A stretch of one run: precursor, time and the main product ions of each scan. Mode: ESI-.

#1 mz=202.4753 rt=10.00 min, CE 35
MAJOR (>15%) | 99.9252 / 100.9332 / 116.9280 / 116.9952 / 117.9281 / 154.9920 / 182.9870
MINOR (<15%) | 71.8874 / 100.9257 / 119.0113 / 134.9526 / 135.0052 / 192.0389

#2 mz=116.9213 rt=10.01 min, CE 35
MAJOR (>15%) | 99.9253
MINOR (<15%) | 100.9254

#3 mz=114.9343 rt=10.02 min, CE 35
MAJOR (>15%) | 97.9309 / 114.9335
MINOR (<15%) | 68.9954

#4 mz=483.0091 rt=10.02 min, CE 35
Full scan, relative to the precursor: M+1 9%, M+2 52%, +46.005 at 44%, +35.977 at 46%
MAJOR (>15%) | 202.9928 / 252.9886 / 258.9985 / 266.9859 / 268.9833 / 272.9948 / 279.0040 / 290.9853 / 299.0115 / 318.9804 / 319.0174 / 338.9861 / 356.9763 / 358.9928 / 362.9856 / 378.9984 / 399.0061 / 402.9780 / 483.0045
MINOR (<15%) | 222.9974 / 382.9914 / 422.9839

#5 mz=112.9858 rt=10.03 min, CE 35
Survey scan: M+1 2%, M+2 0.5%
MAJOR (>15%) | 68.9954

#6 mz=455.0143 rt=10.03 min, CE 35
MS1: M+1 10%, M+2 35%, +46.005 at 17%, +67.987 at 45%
MAJOR (>15%) | 290.9854 / 304.9814 / 310.9917 / 328.9826 / 330.9978 / 351.0042 / 354.9803 / 374.9860 / 394.9931 / 415.0002 / 434.9836 / 455.0139
MINOR (<15%) | 112.9849 / 192.9893 / 266.9857 / 278.9858 / 282.9996 / 326.9853 / 346.9912 / 355.0011 / 414.9761 / 435.0103

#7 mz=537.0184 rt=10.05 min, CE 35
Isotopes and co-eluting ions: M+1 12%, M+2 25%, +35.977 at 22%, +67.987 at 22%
MAJOR (>15%) | 322.9910 / 352.9826 / 372.9885 / 392.9952 / 413.0014 / 433.0085
MINOR (<15%) | 118.0323 / 119.8673 / 132.9349 / 139.0287 / 186.8366 / 199.0482 / 302.9857 / 494.3343 / 527.3738

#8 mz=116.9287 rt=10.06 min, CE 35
MAJOR (>15%) | 99.9254 / 116.9280
MINOR (<15%) | 100.9255

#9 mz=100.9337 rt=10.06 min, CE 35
MAJOR (>15%) | 83.9306 / 100.9333

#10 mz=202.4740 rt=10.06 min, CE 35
MAJOR (>15%) | 99.9253 / 100.9332 / 116.9281 / 116.9952 / 154.9922 / 182.9868
MINOR (<15%) | 61.9733 / 72.9166 / 91.0260 / 92.0675 / 94.9291 / 99.0049 / 117.9284 / 125.9249 / 135.0057 / 148.1412 / 152.0815 / 198.2537

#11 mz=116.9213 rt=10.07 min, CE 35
MAJOR (>15%) | 99.9254
MINOR (<15%) | 100.9255

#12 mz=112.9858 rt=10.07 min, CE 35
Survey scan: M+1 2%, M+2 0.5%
MAJOR (>15%) | 68.9954

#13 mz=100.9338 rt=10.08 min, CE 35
MAJOR (>15%) | 84.9307
MINOR (<15%) | 57.0343 / 80.9618 / 83.9305

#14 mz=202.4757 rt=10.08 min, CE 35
MAJOR (>15%) | 99.9255 / 100.9333 / 116.9282 / 116.9954 / 117.9282 / 154.9924 / 182.9873
MINOR (<15%) | 55.0762 / 93.0449 / 100.9257 / 101.9992 / 119.0112 / 134.8670 / 161.8883 / 162.1142 / 180.8031

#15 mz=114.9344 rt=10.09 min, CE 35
MAJOR (>15%) | 97.9310 / 114.9337
MINOR (<15%) | 68.9955

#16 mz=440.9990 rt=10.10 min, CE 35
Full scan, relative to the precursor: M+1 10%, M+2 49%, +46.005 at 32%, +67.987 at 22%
MAJOR (>15%) | 266.9856 / 316.9825 / 336.9889 / 340.9827 / 380.9770 / 400.9832 / 420.9903 / 440.9975
MINOR (<15%) | 116.9954 / 244.9839 / 290.9868 / 292.9839 / 312.9892 / 314.9860 / 320.9772 / 320.9969 / 332.9970 / 334.9937 / 341.0031 / 352.9827 / 356.9957 / 360.9901

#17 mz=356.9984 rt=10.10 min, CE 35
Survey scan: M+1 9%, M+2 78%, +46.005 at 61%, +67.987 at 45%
MAJOR (>15%) | 228.9896 / 232.9836 / 266.9852 / 268.9833 / 276.9893 / 296.9954 / 316.9824 / 336.9892 / 356.9956
MINOR (<15%) | 92.9953 / 116.9954 / 142.9920 / 170.9866 / 204.9890 / 240.9888 / 252.9881 / 256.9832 / 270.9807 / 272.9953 / 290.9855 / 296.9779 / 337.0091

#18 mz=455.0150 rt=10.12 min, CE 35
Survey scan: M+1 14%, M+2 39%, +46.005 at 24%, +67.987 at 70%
MAJOR (>15%) | 290.9854 / 304.9831 / 310.9919 / 326.9861 / 328.9829 / 330.9981 / 351.0050 / 354.9803 / 374.9861 / 394.9928
MINOR (<15%) | 146.9869 / 220.9841 / 228.1286 / 238.9919 / 266.9871 / 307.0001 / 334.9939 / 365.3739 / 414.9762 / 415.0016 / 435.0079 / 455.0170

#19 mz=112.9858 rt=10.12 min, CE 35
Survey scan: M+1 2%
MAJOR (>15%) | 68.9954

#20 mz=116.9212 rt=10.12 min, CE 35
MAJOR (>15%) | 99.9253
MINOR (<15%) | 100.9254

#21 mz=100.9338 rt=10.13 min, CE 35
MAJOR (>15%) | 83.9306 / 100.9333

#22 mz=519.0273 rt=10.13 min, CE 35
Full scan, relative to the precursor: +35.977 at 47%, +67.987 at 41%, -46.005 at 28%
MAJOR (>15%) | 314.9856 / 328.9834 / 334.9921 / 354.9980 / 375.0038 / 378.9799 / 395.0107 / 414.9810 / 519.0295
MINOR (<15%) | 116.8920 / 125.8453 / 274.7319 / 278.9865 / 305.0019 / 337.1510 / 348.9863 / 354.9775 / 394.9710 / 398.9874 / 459.0081 / 479.0087 / 499.0099

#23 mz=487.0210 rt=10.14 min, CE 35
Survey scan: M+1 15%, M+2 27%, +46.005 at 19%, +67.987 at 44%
MAJOR (>15%) | 302.9853 / 316.9824 / 322.9918 / 338.9862 / 342.9977 / 363.0047 / 386.9869
MINOR (<15%) | 75.0823 / 242.9867 / 266.9854 / 272.9946 / 274.9923 / 292.9821 / 300.9882 / 318.9803 / 336.9898 / 340.9826 / 366.9788 / 382.9733 / 383.0104 / 427.0031

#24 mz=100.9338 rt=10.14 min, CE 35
MAJOR (>15%) | 84.9306
MINOR (<15%) | 50.7143 / 53.1597 / 55.5694 / 63.0900 / 77.1655 / 82.6446

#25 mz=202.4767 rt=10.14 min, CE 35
MAJOR (>15%) | 99.9254 / 100.9331 / 116.9280 / 116.9952 / 154.9917 / 182.9868
MINOR (<15%) | 57.9141 / 100.9254 / 110.8648 / 117.9282 / 121.0295

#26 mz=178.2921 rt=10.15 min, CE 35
MAJOR (>15%) | 64.9029 / 68.9956 / 92.9954 / 93.8800 / 93.9988 / 108.9903 / 123.8875 / 130.9921 / 138.9999 / 142.8236 / 158.9870 / 159.0056
MINOR (<15%) | 58.9101 / 64.8872

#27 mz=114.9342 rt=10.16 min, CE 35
MAJOR (>15%) | 97.9310 / 114.9337
MINOR (<15%) | 68.9955

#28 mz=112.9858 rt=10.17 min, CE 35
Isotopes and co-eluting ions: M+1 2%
MAJOR (>15%) | 68.9954

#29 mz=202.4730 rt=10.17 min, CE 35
MAJOR (>15%) | 99.9255 / 100.9333 / 116.9281 / 116.9953 / 117.9283 / 154.9921 / 182.9872
MINOR (<15%) | 100.9258 / 119.0113

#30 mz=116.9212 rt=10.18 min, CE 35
MAJOR (>15%) | 99.9253
MINOR (<15%) | 100.9254

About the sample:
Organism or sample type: Homo sapiens
Mass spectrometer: Thermo Orbitrap Fusion Lumos Tribrid
Clinical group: leukemia
Material: pre-infusion CD19 CAR-T cells
Method: reversed-phase negative mode
Sample: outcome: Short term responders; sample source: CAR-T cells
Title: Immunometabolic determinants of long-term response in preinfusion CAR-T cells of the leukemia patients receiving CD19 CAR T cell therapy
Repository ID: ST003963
